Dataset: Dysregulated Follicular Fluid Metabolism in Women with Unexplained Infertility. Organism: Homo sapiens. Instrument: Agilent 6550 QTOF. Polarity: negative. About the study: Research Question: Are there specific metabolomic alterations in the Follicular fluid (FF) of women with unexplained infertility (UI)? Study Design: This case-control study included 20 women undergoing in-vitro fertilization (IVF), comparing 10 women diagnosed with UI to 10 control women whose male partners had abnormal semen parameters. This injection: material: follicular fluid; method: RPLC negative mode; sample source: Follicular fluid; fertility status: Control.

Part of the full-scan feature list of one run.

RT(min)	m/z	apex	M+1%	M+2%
13.87	362.997	4.5e3	-	-
13.87	585.004	3.7e3	-	-
13.87	649.007	3.3e3	-	-
13.87	689.009	3.2e3	-	-
13.87	753.011	3.1e3	-	-
13.87	795.010	2.9e3	-	-
13.87	747.012	2.9e3	-	-
13.87	749.012	2.8e3	-	-
13.89	228.990	6.2e3	-	-
13.89	468.999	4.3e3	-	-
13.89	665.009	3.4e3	-	-
13.89	245.000	3.0e3	-	-
13.89	759.013	2.9e3	-	-
13.89	833.015	2.8e3	-	-
13.89	839.016	2.7e3	-	-
13.95	543.001	3.8e3	-	-
14.01	637.006	3.7e3	-	-
14.01	811.014	2.7e3	-	-
14.04	775.012	3.1e3	-	-
14.06	310.994	3.9e3	-	-
14.06	402.998	3.8e3	-	-
14.06	717.010	3.3e3	-	-
14.07	477.000	3.9e3	-	-
14.07	777.013	2.8e3	-	-
14.07	847.017	2.6e3	-	-
14.13	370.995	4.3e3	-	-
14.13	787.013	2.6e3	-	-
14.18	340.992	5.5e3	-	-
14.18	314.991	4.8e3	-	-
14.18	268.991	4.6e3	-	-
14.18	384.994	4.4e3	-	-
14.18	244.988	4.4e3	-	-
14.18	232.987	4.0e3	-	-
14.22	374.993	5.3e3	-	-
14.22	537.002	3.9e3	-	-
14.22	661.007	3.4e3	-	-
14.22	737.011	3.1e3	-	-
14.24	587.004	4.1e3	-	-
14.24	270.795	3.0e3	-	-
14.24	797.014	2.8e3	-	-
14.24	857.017	2.6e3	-	-
14.26	178.992	4.2e3	-	-
14.26	483.001	4.1e3	-	-
14.26	417.067	3.9e3	-	-
14.26	509.000	3.8e3	-	-
14.26	701.011	3.4e3	-	-
14.27	639.005	4.0e3	-	-
14.27	627.006	3.4e3	-	-
14.27	751.012	3.2e3	-	-
14.32	230.988	5.8e3	-	-
14.32	522.999	4.2e3	-	-
14.32	312.995	3.7e3	-	-
14.32	827.016	2.6e3	-	-
14.37	725.011	3.0e3	-	-
14.41	286.991	5.4e3	-	-
14.41	159.843	4.8e3	-	-
14.41	210.996	3.1e3	-	-
14.41	763.012	3.0e3	-	-
14.42	336.993	5.2e3	-	-
14.42	366.992	4.5e3	-	-
14.42	487.001	4.4e3	-	-
14.42	515.002	3.9e3	-	-
14.42	258.993	3.8e3	-	-
14.42	288.997	3.1e3	-	-
14.42	266.798	3.1e3	-	-
14.46	232.986	4.4e3	-	-
14.46	196.999	3.0e3	-	-
14.46	735.011	3.0e3	-	-
14.51	561.003	4.0e3	-	-
14.51	529.001	3.9e3	-	-
14.51	671.005	3.5e3	-	-
14.51	743.012	2.9e3	-	-
14.56	569.004	3.9e3	-	-
14.56	567.002	3.8e3	-	-
14.56	521.000	3.7e3	-	-
14.56	575.004	3.5e3	-	-
14.56	264.778	3.3e3	-	-
14.59	402.996	4.2e3	-	-
14.59	458.998	4.0e3	-	-
14.59	683.009	3.5e3	-	-
14.61	663.007	3.2e3	-	-
14.61	767.014	2.8e3	-	-
14.65	292.986	6.0e3	-	-
14.65	328.991	4.5e3	-	-
14.71	278.989	4.8e3	-	-
14.71	436.998	4.7e3	-	-
14.71	262.781	4.6e3	-	-
14.71	394.995	4.5e3	-	-
14.71	513.001	4.5e3	-	-
14.71	444.999	4.2e3	-	-
14.71	571.004	3.8e3	-	-
14.71	693.010	3.4e3	-	-
14.71	733.012	3.1e3	-	-
14.77	450.999	4.7e3	-	-
14.77	502.999	3.8e3	-	-
14.77	150.885	2.7e3	-	-
14.82	465.000	4.1e3	-	-
14.87	791.014	2.7e3	-	-
14.92	208.984	3.6e3	-	-
14.96	320.992	4.0e3	-	-
